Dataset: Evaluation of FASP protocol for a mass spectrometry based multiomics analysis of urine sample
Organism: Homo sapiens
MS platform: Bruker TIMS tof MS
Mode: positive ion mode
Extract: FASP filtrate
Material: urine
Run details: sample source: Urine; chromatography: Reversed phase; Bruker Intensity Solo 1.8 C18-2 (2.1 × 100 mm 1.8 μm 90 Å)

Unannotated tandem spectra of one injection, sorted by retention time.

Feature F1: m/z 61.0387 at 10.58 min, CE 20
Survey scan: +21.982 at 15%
45.235; 100 / 57.151; 100 / 59.208; 100

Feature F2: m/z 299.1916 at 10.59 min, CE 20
130.048; 100 / 69.068; 45 / 55.054; 41 / 67.052; 28 / 62.981; 25 / 119.083; 25 / 193.088; 24 / 186.138; 22 / 53.037; 21 / 118.065; 21 / 71.083; 20 / 60.080; 19 / 45.032; 18 / 107.082; 18 / 282.116; 18 / 221.149; 17 / 84.044; 17 / 228.029; 15 / 147.047; 15 / 95.084; 15 / 211.128; 15 / 220.085; 14 / 157.099; 12 / 159.115; 12 / 109.102; 11 / 115.051; 11 / 275.072; 11 / 263.160; 11

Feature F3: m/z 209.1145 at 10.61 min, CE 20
67.052; 100 / 41.039; 87 / 135.042; 82 / 43.054; 80 / 57.069; 75 / 79.054; 75 / 69.069; 58 / 52.946; 15 / 58.925; 15 / 59.069; 15 / 64.423; 15 / 72.967; 15 / 86.666; 15 / 103.742; 15 / 134.821; 15 / 176.603; 15 / 192.991; 15 / 193.748; 15 / 196.774; 15 / 205.629; 15

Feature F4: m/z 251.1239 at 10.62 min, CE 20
209.115; 100 / 57.069; 16 / 139.037; 15 / 153.052; 13 / 54.041; 12 / 53.038; 10 / 81.069; 10 / 45.035; 10 / 43.018; 8 / 58.073; 8 / 69.034; 8 / 65.036; 7 / 156.077; 7 / 67.053; 7 / 191.138; 7 / 197.131; 7 / 41.038; 7 / 93.032; 7 / 210.118; 6 / 121.099; 6 / 135.043; 5 / 61.359; 5 / 57.664; 3

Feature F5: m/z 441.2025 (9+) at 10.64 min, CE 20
265.173; 100 / 45.033; 85 / 441.203; 33 / 247.203; 23 / 191.101; 20 / 117.068; 20 / 93.068; 19 / 303.167; 19 / 299.198; 19 / 62.058; 18 / 147.078; 18 / 197.030; 18 / 199.021; 18 / 262.179; 18 / 443.196; 18 / 291.227; 17 / 316.183; 17 / 61.041; 17 / 118.079; 17 / 89.060; 16 / 217.031; 16 / 165.090; 16 / 225.159; 16 / 365.166; 15 / 69.033; 15 / 175.072; 15 / 134.059; 14 / 292.059; 14

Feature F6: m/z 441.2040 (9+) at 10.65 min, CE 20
265.175; 100 / 165.088; 71 / 45.033; 58 / 315.177; 47 / 62.059; 45 / 41.038; 38 / 71.084; 37 / 217.029; 33 / 53.038; 32 / 89.060; 32 / 133.087; 31 / 229.095; 31 / 291.230; 31 / 443.251; 31 / 221.149; 30 / 413.309; 29 / 295.170; 28 / 301.173; 28 / 133.064; 28 / 137.092; 28 / 121.063; 26 / 69.044; 26 / 91.055; 26 / 307.186; 26 / 107.082; 25 / 126.004; 25 / 229.153; 24 / 266.168; 24

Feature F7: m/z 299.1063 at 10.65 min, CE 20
130.048; 100 / 84.044; 80 / 299.110; 62 / 61.038; 54 / 83.084; 49 / 107.046; 48 / 185.127; 46 / 153.126; 43 / 133.064; 42 / 263.138; 42 / 53.038; 41 / 102.072; 37 / 214.083; 35 / 219.166; 35 / 69.067; 34 / 129.064; 32 / 170.153; 32 / 86.096; 29 / 155.059; 28 / 259.127; 27 / 55.017; 27 / 168.113; 27 / 207.146; 26 / 212.985; 24 / 211.145; 22 / 141.051; 19 / 209.115; 19 / 159.114; 19

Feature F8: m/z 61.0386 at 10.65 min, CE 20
56.254; 100

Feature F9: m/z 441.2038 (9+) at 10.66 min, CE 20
45.033; 100 / 265.173; 66 / 71.085; 55 / 266.177; 46 / 217.027; 45 / 247.162; 40 / 57.068; 38 / 315.174; 34 / 95.084; 32 / 137.094; 28 / 292.230; 28 / 97.063; 24 / 267.194; 24 / 356.740; 24 / 44.049; 23 / 73.027; 22 / 218.035; 22 / 403.065; 21 / 276.266; 20 / 267.225; 19 / 123.118; 19 / 291.116; 18 / 406.153; 18 / 85.100; 17 / 233.472; 17 / 157.103; 16 / 43.055; 15 / 181.051; 15

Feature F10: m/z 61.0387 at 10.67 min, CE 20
40.510; 100 / 56.821; 100 / 57.665; 100

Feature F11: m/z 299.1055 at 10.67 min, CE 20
130.048; 100 / 41.039; 41 / 55.053; 39 / 69.068; 23 / 56.049; 22 / 84.042; 21 / 170.150; 20 / 105.068; 20 / 79.052; 17 / 83.100; 17 / 107.047; 17 / 128.139; 16 / 55.018; 16 / 57.070; 16 / 145.064; 15 / 102.055; 14 / 254.191; 14 / 53.039; 13 / 54.005; 13 / 147.070; 13 / 197.131; 13 / 107.085; 12 / 239.139; 12 / 283.235; 12 / 282.175; 11 / 56.614; 8 / 55.060; 7 / 223.059; 7

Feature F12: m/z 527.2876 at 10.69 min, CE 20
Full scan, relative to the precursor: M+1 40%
61.039; 100 / 273.217; 39 / 255.207; 34 / 291.229; 21 / 431.236; 8 / 161.132; 8 / 119.085; 6 / 141.016; 5 / 159.112; 5 / 213.165; 5 / 60.044; 5 / 174.132; 5 / 177.109; 4 / 193.120; 4 / 330.185; 4 / 352.182; 4 / 215.183; 4 / 468.260; 4 / 227.174; 4 / 133.098; 4 / 149.128; 4 / 177.124; 4 / 197.092; 4 / 256.209; 4 / 353.262; 4 / 349.231; 3 / 135.113; 3 / 127.053; 3

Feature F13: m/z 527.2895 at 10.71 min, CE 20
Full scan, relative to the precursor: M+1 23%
61.039; 100 / 273.217; 48 / 291.228; 31 / 255.206; 25 / 274.222; 14 / 431.236; 12 / 44.012; 11 / 145.099; 11 / 256.210; 11 / 199.144; 10 / 292.233; 9 / 215.175; 9 / 173.129; 9 / 147.115; 7 / 105.068; 7 / 185.130; 6 / 161.131; 6 / 141.015; 5 / 187.145; 4 / 432.243; 4 / 527.288; 4 / 159.115; 4 / 213.163; 4 / 174.133; 3 / 160.136; 3 / 351.259; 3 / 123.114; 3 / 165.088; 3

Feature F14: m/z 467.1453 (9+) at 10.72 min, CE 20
291.116; 100 / 255.207; 31 / 273.218; 26 / 215.178; 14 / 159.115; 8 / 292.119; 7 / 291.227; 7 / 467.146; 6 / 199.146; 5 / 161.130; 4 / 131.084; 4 / 274.222; 4 / 157.099; 3 / 256.210; 3 / 173.129; 3 / 145.100; 2 / 174.135; 2 / 121.098; 2 / 293.122; 2 / 185.128; 2

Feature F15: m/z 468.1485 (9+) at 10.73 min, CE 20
291.115; 100 / 255.207; 38 / 273.217; 29 / 292.120; 23 / 215.176; 16 / 147.114; 9 / 256.209; 9 / 135.114; 6 / 291.228; 5 / 159.113; 5 / 133.099; 5 / 274.222; 4 / 199.146; 4 / 119.083; 3 / 43.018; 3 / 216.180; 3 / 293.121; 3 / 187.144; 3 / 145.099; 3 / 173.129; 3 / 161.131; 2 / 213.162; 2 / 468.147; 2 / 227.178; 2

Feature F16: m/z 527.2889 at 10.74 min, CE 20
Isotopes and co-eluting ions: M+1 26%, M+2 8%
61.039; 100 / 255.207; 59 / 273.217; 32 / 291.228; 22 / 215.176; 16 / 256.211; 12 / 431.238; 10 / 292.231; 9 / 44.013; 7 / 199.147; 6 / 274.221; 6 / 203.177; 6 / 133.099; 6 / 145.099; 5 / 173.130; 5 / 161.131; 4 / 62.043; 4 / 121.098; 4 / 351.259; 4 / 432.239; 4 / 43.017; 4 / 105.068; 4 / 132.087; 3 / 159.113; 3 / 131.083; 3 / 433.242; 3 / 109.101; 3 / 147.114; 3

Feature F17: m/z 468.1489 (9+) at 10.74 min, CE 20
291.116; 100 / 255.207; 40 / 273.218; 22 / 292.120; 15 / 274.219; 10 / 256.213; 10 / 147.115; 7 / 173.130; 6 / 215.176; 6 / 468.146; 5 / 161.130; 4 / 159.116; 4 / 293.122; 4 / 121.099; 4 / 145.099; 3 / 291.225; 3 / 67.053; 3 / 175.145; 3 / 292.230; 3 / 213.162; 2 / 109.099; 2 / 131.082; 2

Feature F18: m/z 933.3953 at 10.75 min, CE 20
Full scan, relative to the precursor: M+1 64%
467.146; 100 / 291.116; 67 / 468.150; 13 / 292.119; 8 / 273.217; 7 / 469.150; 4 / 363.150; 2 / 159.119; 2 / 417.807; 2 / 138.052; 2 / 273.101; 2 / 431.241; 2 / 159.024; 2

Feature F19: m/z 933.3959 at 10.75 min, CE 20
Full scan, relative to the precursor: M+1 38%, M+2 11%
467.145; 100 / 291.117; 71 / 468.150; 30 / 292.120; 20 / 469.152; 6 / 273.219; 5 / 274.217; 4 / 467.193; 4 / 255.207; 3 / 293.122; 3 / 291.226; 3 / 431.236; 3 / 432.249; 3 / 217.031; 2 / 335.060; 2 / 489.124; 2 / 353.071; 2 / 271.056; 2 / 313.099; 2 / 581.306; 2

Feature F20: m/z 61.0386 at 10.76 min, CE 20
44.215; 100

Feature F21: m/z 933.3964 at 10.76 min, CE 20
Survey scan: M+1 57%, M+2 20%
467.146; 100 / 291.116; 82 / 468.147; 24 / 292.121; 11 / 469.149; 8 / 467.181; 5 / 431.234; 4 / 273.217; 4 / 487.250; 3 / 165.002; 3 / 177.037; 3 / 313.085; 3 / 78.980; 3 / 145.097; 3 / 487.271; 3 / 464.190; 2 / 256.205; 2 / 159.028; 2 / 315.189; 2 / 518.202; 2 / 217.036; 2 / 291.143; 2 / 432.275; 2 / 311.105; 2 / 902.960; 2 / 255.207; 2

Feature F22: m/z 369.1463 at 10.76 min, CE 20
199.021; 100 / 45.033; 97 / 193.122; 85 / 271.147; 49 / 165.020; 47 / 55.054; 42 / 61.040; 39 / 115.053; 39 / 121.064; 38 / 217.027; 36 / 275.160; 36 / 185.010; 36 / 216.041; 33 / 176.104; 31 / 361.244; 31 / 249.180; 26 / 167.020; 25 / 247.240; 21 / 71.084; 14 / 280.203; 12 / 193.959; 11 / 105.068; 9 / 123.043; 9

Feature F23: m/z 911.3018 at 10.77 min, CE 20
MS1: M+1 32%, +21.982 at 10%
467.147; 100 / 291.115; 99 / 468.146; 30 / 269.134; 12 / 292.121; 12 / 251.124; 9 / 199.020; 6 / 467.209; 5 / 293.202; 5 / 716.270; 4 / 469.236; 4 / 255.207; 4 / 433.232; 4 / 559.234; 4 / 402.164; 4 / 469.154; 4 / 565.029; 4 / 273.107; 3 / 293.120; 3 / 292.271; 3 / 444.219; 3 / 483.113; 3 / 465.207; 3 / 560.227; 3 / 737.273; 3 / 465.173; 3

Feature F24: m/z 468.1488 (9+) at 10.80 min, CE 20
291.116; 100 / 255.207; 47 / 273.216; 34 / 292.119; 24 / 215.177; 12 / 291.228; 10 / 256.211; 8 / 468.142; 7 / 159.112; 6 / 199.148; 5 / 147.113; 5 / 81.069; 4 / 187.144; 4 / 227.176; 3 / 145.102; 3 / 141.019; 3 / 274.220; 3 / 55.053; 3 / 71.085; 3 / 216.179; 3 / 133.099; 3 / 201.162; 3 / 293.120; 3 / 131.083; 3 / 109.099; 3 / 275.223; 3 / 107.083; 3 / 133.082; 3

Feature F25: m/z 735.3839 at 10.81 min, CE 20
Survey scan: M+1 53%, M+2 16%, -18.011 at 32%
251.124; 100 / 209.114; 95 / 269.135; 30 / 252.127; 20 / 210.118; 15 / 184.072; 11 / 273.217; 10 / 271.149; 8 / 237.142; 7 / 255.200; 7 / 153.052; 6 / 489.236; 6 / 186.020; 5 / 258.068; 5 / 189.012; 5 / 187.131; 5 / 201.164; 5 / 209.157; 5 / 313.210; 5 / 147.114; 4 / 271.189; 4 / 341.197; 4 / 351.174; 4 / 275.126; 4 / 245.017; 3 / 145.102; 3 / 407.247; 3 / 271.095; 3

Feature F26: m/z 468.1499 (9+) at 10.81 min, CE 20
291.116; 100 / 255.207; 60 / 273.217; 46 / 159.114; 18 / 256.210; 15 / 161.130; 14 / 292.118; 13 / 133.100; 12 / 147.115; 11 / 145.099; 10 / 215.177; 10 / 199.145; 10 / 274.224; 6 / 173.130; 6 / 79.054; 5 / 201.163; 5 / 119.083; 4 / 291.228; 4 / 185.130; 4 / 105.068; 4 / 117.069; 4 / 55.054; 3 / 67.054; 3 / 129.068; 3 / 137.013; 3 / 314.162; 3 / 162.135; 3 / 468.146; 3

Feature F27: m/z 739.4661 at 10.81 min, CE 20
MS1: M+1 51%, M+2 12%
431.237; 100 / 255.207; 91 / 256.210; 37 / 432.237; 31 / 273.221; 12 / 162.133; 11 / 284.250; 10 / 489.220; 10 / 274.139; 9 / 45.048; 9 / 274.227; 9 / 209.116; 8 / 251.127; 8 / 348.190; 8 / 185.136; 8 / 210.117; 8 / 275.048; 8 / 133.098; 7 / 159.114; 7 / 175.150; 7 / 215.054; 7 / 255.240; 7 / 271.151; 7 / 272.114; 6 / 430.061; 6 / 449.254; 6 / 169.121; 6 / 256.820; 6

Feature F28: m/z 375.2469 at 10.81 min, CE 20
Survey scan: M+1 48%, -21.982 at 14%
375.247; 100 / 159.038; 21 / 120.077; 18 / 207.173; 18 / 295.164; 16 / 207.135; 13 / 260.092; 13 / 229.155; 12 / 47.973; 4 / 66.889; 4 / 100.956; 4 / 148.848; 4 / 358.942; 4

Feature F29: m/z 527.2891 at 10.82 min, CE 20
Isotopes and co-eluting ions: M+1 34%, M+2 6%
61.039; 100 / 255.208; 39 / 273.218; 31 / 291.228; 24 / 431.239; 11 / 145.099; 9 / 256.210; 9 / 215.176; 8 / 147.115; 7 / 274.221; 7 / 199.145; 6 / 161.129; 4 / 44.012; 4 / 119.084; 4 / 62.059; 4 / 159.114; 3 / 131.084; 3 / 201.158; 3 / 121.101; 2 / 133.100; 2 / 187.146; 2 / 216.179; 2 / 173.130; 2 / 141.014; 2 / 527.289; 2 / 105.067; 2 / 292.231; 2

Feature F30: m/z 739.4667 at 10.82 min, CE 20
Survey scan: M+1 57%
255.209; 100 / 431.238; 96 / 432.238; 30 / 256.211; 21 / 579.319; 15 / 449.248; 13 / 274.229; 13 / 145.098; 12 / 273.214; 12 / 204.083; 10 / 147.118; 9 / 173.131; 8 / 292.223; 8 / 433.242; 8 / 211.119; 8 / 215.176; 8 / 251.123; 8 / 162.133; 7 / 274.108; 7 / 221.051; 7 / 253.133; 7 / 271.147; 6 / 291.114; 6 / 631.068; 6 / 196.045; 6 / 160.122; 6 / 391.200; 6 / 447.175; 6

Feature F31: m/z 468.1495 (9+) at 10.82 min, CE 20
255.207; 100 / 291.117; 94 / 273.217; 55 / 256.210; 21 / 135.115; 21 / 147.114; 17 / 291.226; 17 / 274.219; 14 / 215.177; 14 / 292.120; 14 / 145.099; 14 / 119.083; 12 / 133.100; 9 / 293.120; 9 / 199.144; 7 / 83.084; 6 / 157.099; 6 / 107.083; 6 / 273.104; 5 / 161.131; 5 / 105.068; 4 / 257.210; 4 / 213.161; 4 / 478.327; 4 / 200.146; 4 / 159.116; 4 / 45.033; 4 / 173.128; 4

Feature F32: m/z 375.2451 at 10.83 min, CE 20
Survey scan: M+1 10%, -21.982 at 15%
375.245; 100 / 55.020; 22 / 359.213; 20 / 190.076; 19 / 181.045; 17 / 321.252; 16 / 93.070; 15 / 227.177; 13 / 315.175; 13 / 322.253; 13 / 156.077; 12 / 357.200; 9 / 167.877; 4 / 245.972; 4 / 367.301; 4

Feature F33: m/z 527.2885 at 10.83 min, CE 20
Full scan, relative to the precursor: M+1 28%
61.039; 100 / 255.207; 41 / 273.218; 36 / 291.228; 18 / 431.236; 10 / 159.114; 8 / 274.221; 8 / 215.177; 7 / 256.210; 6 / 237.068; 5 / 199.146; 5 / 121.099; 5 / 173.129; 5 / 44.012; 5 / 145.098; 4 / 292.230; 4 / 62.060; 4 / 141.017; 4 / 351.261; 4 / 161.131; 3 / 55.053; 3 / 185.131; 2 / 133.099; 2 / 43.018; 2 / 214.164; 2 / 467.258; 2 / 432.243; 2

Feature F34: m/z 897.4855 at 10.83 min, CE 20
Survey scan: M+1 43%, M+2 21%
431.237; 100 / 255.207; 53 / 432.238; 20 / 433.240; 10 / 273.219; 8 / 117.066; 8 / 897.478; 6 / 191.140; 6 / 509.270; 5 / 721.460; 5 / 196.113; 5 / 256.208; 5 / 463.295; 5 / 414.677; 4 / 221.224; 4 / 272.759; 4 / 274.215; 4 / 133.098; 4 / 273.233; 4 / 321.126; 4 / 257.215; 3 / 722.464; 3 / 173.128; 3 / 171.116; 3 / 431.272; 3 / 523.283; 3 / 741.539; 3 / 147.114; 3

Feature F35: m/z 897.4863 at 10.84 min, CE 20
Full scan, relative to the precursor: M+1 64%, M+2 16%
431.236; 100 / 255.209; 43 / 432.240; 30 / 273.217; 21 / 333.126; 9 / 433.240; 7 / 449.248; 7 / 256.209; 6 / 739.462; 6 / 122.105; 6 / 215.178; 5 / 210.118; 5 / 253.193; 4 / 257.215; 4 / 429.140; 4 / 853.930; 4 / 239.192; 4 / 607.265; 4 / 641.344; 4 / 449.277; 4 / 895.373; 4 / 429.241; 4 / 467.138; 3 / 740.464; 3 / 879.331; 3 / 147.108; 3 / 721.472; 3 / 216.095; 3

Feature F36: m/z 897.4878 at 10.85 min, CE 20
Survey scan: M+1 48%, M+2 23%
255.207; 100 / 431.237; 92 / 432.238; 32 / 273.219; 31 / 274.220; 25 / 256.211; 20 / 433.239; 14 / 449.246; 14 / 145.098; 12 / 213.160; 12 / 256.225; 12 / 897.486; 11 / 721.460; 10 / 173.128; 7 / 722.473; 7 / 159.026; 6 / 321.132; 6 / 450.255; 6 / 889.100; 6 / 142.937; 5 / 359.184; 5 / 255.010; 5 / 412.205; 5 / 151.108; 5 / 259.165; 5 / 184.071; 5 / 201.164; 5 / 413.225; 5

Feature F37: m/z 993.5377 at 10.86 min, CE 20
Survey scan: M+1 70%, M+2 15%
527.287; 100 / 273.218; 37 / 528.295; 16 / 255.208; 14 / 274.224; 14 / 529.295; 13 / 431.240; 11 / 61.040; 10 / 256.211; 10 / 449.248; 8 / 291.233; 8 / 191.141; 6 / 351.262; 6 / 549.222; 5 / 432.238; 5 / 867.098; 5 / 489.236; 5 / 273.281; 5 / 490.241; 4 / 757.488; 4 / 348.133; 4 / 352.257; 4 / 525.198; 4 / 61.048; 4 / 510.246; 4 / 468.247; 4 / 307.084; 3 / 352.194; 3

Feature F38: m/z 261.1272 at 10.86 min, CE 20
261.126; 100 / 68.962; 62 / 245.079; 40 / 56.942; 39 / 193.156; 37 / 85.062; 36 / 51.939; 33 / 235.166; 29 / 61.038; 28 / 175.105; 27 / 177.976; 26 / 244.176; 26 / 55.934; 23 / 189.092; 20 / 69.069; 18 / 143.085; 18 / 130.060; 17 / 71.321; 7 / 131.066; 7 / 150.201; 7 / 180.890; 7 / 230.366; 7 / 250.402; 7

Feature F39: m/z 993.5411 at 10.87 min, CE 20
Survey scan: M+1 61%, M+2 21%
527.288; 100 / 273.218; 48 / 61.038; 34 / 528.292; 23 / 255.205; 21 / 291.226; 13 / 351.262; 12 / 961.625; 9 / 159.026; 8 / 675.370; 7 / 62.057; 7 / 274.226; 7 / 431.242; 6 / 449.246; 5 / 163.112; 5 / 237.067; 5 / 719.550; 5 / 225.122; 5 / 527.326; 4 / 763.256; 4 / 296.202; 4 / 416.745; 4 / 431.274; 4 / 491.113; 4 / 292.236; 4 / 450.270; 4 / 399.212; 4 / 713.488; 4

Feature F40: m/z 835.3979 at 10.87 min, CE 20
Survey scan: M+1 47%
369.146; 100 / 199.017; 35 / 181.008; 19 / 184.069; 18 / 370.150; 16 / 128.939; 9 / 577.512; 8 / 651.526; 8 / 277.213; 8 / 242.071; 8 / 549.295; 8 / 209.114; 8 / 432.246; 7 / 717.340; 7 / 489.243; 7 / 643.400; 7 / 659.361; 7 / 157.009; 6 / 531.224; 6 / 833.584; 6 / 262.182; 5 / 489.316; 5 / 778.606; 5 / 313.206; 4 / 372.997; 3 / 776.582; 3 / 50.024; 2 / 51.045; 2

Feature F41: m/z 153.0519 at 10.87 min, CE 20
43.017; 100 / 55.018; 98 / 135.043; 63 / 43.771; 26 / 59.639; 20 / 63.090; 20 / 74.553; 20 / 80.350; 20 / 105.388; 20 / 105.698; 20 / 111.515; 20 / 135.183; 20 / 145.701; 20

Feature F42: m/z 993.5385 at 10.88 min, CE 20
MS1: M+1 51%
527.288; 100 / 61.039; 45 / 273.215; 41 / 528.292; 25 / 255.208; 19 / 291.225; 15 / 431.238; 13 / 274.222; 13 / 177.036; 12 / 509.275; 10 / 237.069; 9 / 529.293; 6 / 256.214; 6 / 527.319; 6 / 315.133; 6 / 44.013; 6 / 555.224; 6 / 431.178; 5 / 268.091; 5 / 317.204; 5 / 433.245; 4 / 993.525; 4 / 351.257; 4 / 373.177; 4 / 534.052; 4 / 188.965; 4 / 527.343; 4 / 449.248; 3

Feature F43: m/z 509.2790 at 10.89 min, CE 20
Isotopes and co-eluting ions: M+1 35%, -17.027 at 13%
61.039; 100 / 255.208; 63 / 331.183; 27 / 391.073; 27 / 432.236; 25 / 86.095; 24 / 199.153; 24 / 147.117; 22 / 81.031; 19 / 450.291; 19 / 431.241; 19 / 123.042; 18 / 336.219; 18 / 313.288; 17 / 159.121; 16 / 335.214; 16 / 174.998; 16 / 107.082; 14 / 283.238; 14 / 344.112; 14 / 282.191; 13 / 252.184; 12 / 173.131; 11 / 332.218; 10 / 256.209; 5 / 335.234; 5 / 53.893; 4 / 70.939; 4

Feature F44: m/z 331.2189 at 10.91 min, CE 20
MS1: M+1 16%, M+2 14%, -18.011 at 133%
331.219; 100 / 43.068; 88 / 255.208; 72 / 61.010; 67 / 291.777; 67 / 185.119; 60 / 258.058; 60 / 201.087; 59 / 55.054; 57 / 155.106; 55 / 126.022; 45 / 255.084; 40 / 279.001; 36 / 98.960; 31 / 137.095; 25 / 58.006; 12 / 133.153; 12 / 153.174; 12 / 273.216; 12 / 297.279; 12

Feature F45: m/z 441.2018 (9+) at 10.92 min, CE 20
45.034; 100 / 121.063; 61 / 89.059; 56 / 265.175; 56 / 114.066; 34 / 291.224; 30 / 75.026; 28 / 117.068; 26 / 57.069; 24 / 163.119; 24 / 266.178; 23 / 389.235; 22 / 107.069; 21 / 140.141; 21 / 376.210; 21 / 422.294; 21 / 185.157; 20 / 295.062; 20 / 247.201; 13 / 176.004; 12 / 210.184; 12 / 259.112; 11 / 57.079; 7 / 347.449; 6 / 285.773; 5 / 438.736; 5 / 472.391; 5 / 525.890; 5

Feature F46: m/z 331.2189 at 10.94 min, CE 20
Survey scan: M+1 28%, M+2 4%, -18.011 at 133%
331.219; 100 / 128.059; 73 / 151.073; 73 / 168.089; 62 / 147.076; 59 / 67.053; 58 / 57.069; 57 / 243.225; 57 / 53.038; 54 / 161.040; 53 / 55.053; 50 / 106.063; 50 / 279.208; 47 / 81.033; 45 / 220.170; 45 / 257.162; 42 / 44.060; 34 / 286.172; 34

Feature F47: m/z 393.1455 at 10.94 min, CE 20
57.071; 100 / 264.263; 80 / 180.098; 63 / 73.027; 59 / 184.068; 59 / 393.145; 57 / 44.057; 56 / 224.167; 56 / 375.209; 48 / 255.208; 45 / 55.053; 40 / 183.027; 36 / 172.981; 34 / 195.189; 33 / 216.132; 30 / 97.105; 24

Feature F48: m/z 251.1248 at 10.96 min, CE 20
57.069; 100 / 209.115; 75 / 46.063; 44 / 134.069; 39 / 183.116; 38 / 182.107; 37 / 233.148; 31 / 41.038; 31 / 128.023; 30 / 43.017; 27 / 91.938; 25 / 135.042; 24 / 146.102; 16 / 55.925; 8 / 45.235; 7 / 59.157; 7 / 63.953; 7 / 74.672; 7 / 86.786; 7 / 160.289; 7 / 163.682; 7 / 193.761; 7 / 211.951; 7 / 244.842; 7 / 247.387; 7

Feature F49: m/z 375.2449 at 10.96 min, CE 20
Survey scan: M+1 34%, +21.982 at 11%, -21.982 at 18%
375.243; 100 / 189.092; 23 / 121.062; 21 / 230.111; 20 / 331.223; 19 / 69.067; 16 / 44.058; 15 / 240.111; 15 / 250.108; 14 / 359.210; 12 / 288.143; 12 / 110.102; 11 / 183.115; 10 / 55.943; 4 / 102.007; 4 / 147.990; 4 / 213.855; 4 / 240.143; 4 / 247.921; 4 / 287.900; 4 / 295.186; 4 / 362.827; 4

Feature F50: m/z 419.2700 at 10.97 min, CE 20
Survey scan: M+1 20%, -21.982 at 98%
419.269; 100 / 181.097; 46 / 365.223; 46 / 67.054; 44 / 199.147; 44 / 207.037; 37 / 193.081; 34 / 307.950; 34 / 225.990; 28 / 317.097; 28 / 159.111; 21 / 325.121; 18 / 46.974; 8 / 167.094; 8 / 218.207; 8 / 237.106; 8 / 239.068; 8 / 334.356; 8 / 341.034; 8 / 354.990; 8

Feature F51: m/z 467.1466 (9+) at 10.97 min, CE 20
273.216; 100 / 467.146; 82 / 291.227; 48 / 291.117; 36 / 274.223; 31 / 159.114; 26 / 255.206; 26 / 215.176; 25 / 147.114; 23 / 145.099; 21 / 45.033; 19 / 119.084; 19 / 290.182; 15 / 139.109; 13 / 489.236; 13 / 248.781; 13 / 162.129; 13 / 109.099; 12 / 449.137; 12 / 136.118; 12 / 43.054; 11 / 257.117; 11 / 258.115; 10 / 133.098; 10 / 105.070; 10 / 56.058; 10 / 143.087; 10 / 134.101; 9
